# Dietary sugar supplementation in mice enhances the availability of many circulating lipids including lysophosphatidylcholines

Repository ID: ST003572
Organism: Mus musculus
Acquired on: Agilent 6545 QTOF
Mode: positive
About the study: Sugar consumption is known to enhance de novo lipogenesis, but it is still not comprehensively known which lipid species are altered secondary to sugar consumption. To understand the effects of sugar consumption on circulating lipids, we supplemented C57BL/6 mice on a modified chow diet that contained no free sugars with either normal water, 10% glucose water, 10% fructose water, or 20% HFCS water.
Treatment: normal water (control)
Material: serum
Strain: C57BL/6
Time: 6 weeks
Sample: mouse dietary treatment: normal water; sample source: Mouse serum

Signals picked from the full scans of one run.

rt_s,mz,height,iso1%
994,824.6,5.5e2,-
994,857.6,4.4e2,-
994,722.5,3.7e2,-
995,678.6,1.6e3,-
995,822.5,1.3e3,50
995,891.5,8.2e2,87
995,394.4,6.9e2,-
995,794.1,6.5e2,-
995,764.6,4.4e2,-
995,202.9,3.4e2,-
995,502.4,1.2e3,-
995,338.3,1.2e3,-
995,842.6,1.0e3,47
995,854.6,3.2e2,-
996,280.3,9.8e2,-
996,641.5,6.5e2,-
996,762.6,5.4e2,-
996,846.6,5.2e2,-
996,746.5,3.6e2,-
996,619.4,1.4e3,38
996,673.6,8.5e2,-
996,391.4,7.1e2,-
996,748.6,6.6e2,-
996,812.6,6.5e2,-
996,625.5,6.4e2,53
996,856.6,6.0e2,-
996,720.6,4.8e2,-
996,838.6,4.7e2,-
997,805.6,1.8e3,-
997,704.5,1.5e3,58
997,816.6,1.5e3,62
997,709.5,1.1e3,49
997,828.6,1.0e3,59
997,582.5,6.5e2,-
997,386.4,5.7e2,-
997,933.5,4.0e2,-
997,339.3,3.5e2,-
997,840.6,2.5e2,-
997,1480.9,1.4e3,75
997,1502.9,1.2e3,94
997,159.0,1.0e3,-
997,199.0,9.3e2,-
997,257.2,4.6e2,-
997,572.4,3.7e2,-
997,479.4,3.6e2,-
998,409.3,1.5e3,37
998,818.6,8.1e2,65
998,558.5,3.8e2,-
998,408.3,2.6e2,-
998,214.9,2.6e2,-
998,256.3,1.3e3,-
998,161.1,5.1e2,-
998,383.3,4.9e2,-
998,812.6,4.5e2,-
998,360.3,3.6e2,-
998,936.6,3.0e2,-
998,806.1,2.9e2,-
999,788.5,9.8e2,-
999,748.5,8.9e2,65
999,674.6,4.3e2,-
999,583.5,3.1e2,-
999,418.9,3.0e2,-
999,284.3,8.2e2,-
999,915.5,4.2e2,84
999,596.5,4.2e2,-
1000,385.3,2.8e2,-
1000,833.6,7.1e2,-
1000,1476.9,4.5e2,67
1000,789.5,4.4e2,-
1000,666.6,3.1e2,-
1001,811.6,1.7e3,-
1001,1454.9,6.3e2,74
1001,569.5,4.5e2,-
1001,846.5,8.1e2,51
1001,738.5,6.3e2,-
1001,575.5,3.8e2,-
1002,746.6,6.8e2,-
1002,635.5,3.6e2,-
1002,515.4,3.1e2,-
1002,744.5,2.4e2,-
1003,898.6,4.4e2,-
1003,540.4,3.4e2,-
1004,982.5,3.2e2,-
1005,220.9,8.7e2,-
1005,875.6,3.0e2,-
1005,227.0,2.8e2,-
1007,793.6,4.5e2,-
1008,818.6,1.2e3,53
1009,990.4,3.4e2,-
1010,818.6,9.3e2,-
1010,835.6,5.1e2,65
1010,788.6,4.8e2,-
1010,968.5,4.1e2,-
1010,946.5,4.0e2,-
1010,860.5,3.6e2,-
1010,430.4,3.1e2,-
1011,742.5,4.8e2,-
1011,796.6,1.8e3,48
1012,772.5,5.4e2,-
1012,511.4,3.4e2,-
1012,744.5,2.8e2,-
1012,832.6,3.9e2,-
1013,445.4,3.9e2,-
1013,440.4,2.9e2,-
1016,716.4,3.7e2,-
1016,242.9,9.6e2,-
1017,864.5,3.1e2,-
1017,227.0,2.8e2,-
1019,774.5,1.5e3,64
1020,936.6,2.2e2,-
1020,528.4,4.3e2,-
1020,660.5,4.2e2,-
1022,486.4,1.1e3,50
1022,264.9,6.1e2,-
1022,832.6,3.1e2,-
1023,772.5,1.5e3,56
1023,794.5,6.7e2,54
1023,304.3,5.2e2,-
1023,440.4,3.3e2,-
1023,924.3,7.9e2,-
1023,563.6,5.4e2,-
1023,767.6,4.0e2,-
1024,265.3,1.1e3,-
1024,792.6,1.1e3,46
1024,925.3,8.5e2,77
1024,597.5,7.7e2,44
1024,1215.7,7.5e2,98
1024,686.6,6.6e2,-
1024,788.5,2.7e2,-
1024,371.3,3.5e2,-
1024,771.6,3.5e2,-
1024,590.5,3.1e2,-
1025,786.6,1.2e3,-
1025,369.4,6.7e2,-
1025,1199.8,6.3e2,65
1025,556.5,5.6e2,-
1025,483.4,5.3e2,-
1025,198.2,5.3e2,-
1025,730.5,4.8e2,-
1025,566.6,3.8e2,-
1025,864.5,3.0e2,-
1025,754.6,3.0e2,-
1025,806.6,1.8e3,-
1025,742.6,1.6e3,54
1025,790.6,1.3e3,49
1025,263.2,8.2e2,-
1025,761.6,4.5e2,-
1025,778.6,4.0e2,-
1026,718.6,2.7e2,-
1026,849.5,2.6e2,-
1026,770.6,1.5e3,-
1026,509.5,4.8e2,-
1026,524.5,4.3e2,-
1026,247.2,3.8e2,-
1026,731.5,3.4e2,-
1026,820.6,3.1e2,-
1027,807.6,9.6e2,-
1027,766.6,7.2e2,-
1027,832.6,6.6e2,50
1027,798.6,6.1e2,65
1027,156.1,5.0e2,-
1027,170.2,3.9e2,-
1027,228.2,3.2e2,-
1027,704.5,3.2e2,-
1027,780.6,1.4e3,53
1027,651.6,7.2e2,-
1027,788.6,3.4e2,-
1027,776.5,3.3e2,-
1028,914.5,7.6e2,67
1028,777.6,7.5e2,-
1028,893.6,5.7e2,-
1028,872.6,1.8e3,-
1028,857.1,9.9e2,-
1028,761.6,6.5e2,-
1028,820.6,6.4e2,-
1028,832.6,5.6e2,59
1028,1668.2,5.0e2,104
1028,1076.5,4.8e2,61
1028,391.3,4.4e2,-
1028,616.5,4.4e2,-
1028,383.3,4.0e2,-
1029,878.6,1.0e3,45
1029,1054.5,7.3e2,57
1029,744.6,6.0e2,-
1029,184.1,5.5e2,-
1029,603.5,3.6e2,-
1029,993.6,3.4e2,-
1029,753.6,6.2e2,-
1029,776.6,4.6e2,-
1029,908.6,2.7e2,-
1029,1273.9,2.6e2,-
1030,941.6,1.5e3,66
1030,816.6,9.3e2,54
1030,1032.5,8.8e2,62
1030,873.6,8.2e2,50
1030,484.4,3.8e2,-
1030,672.4,2.8e2,-
1030,892.7,1.5e3,48
1030,860.6,7.3e2,53
1030,992.6,5.0e2,-
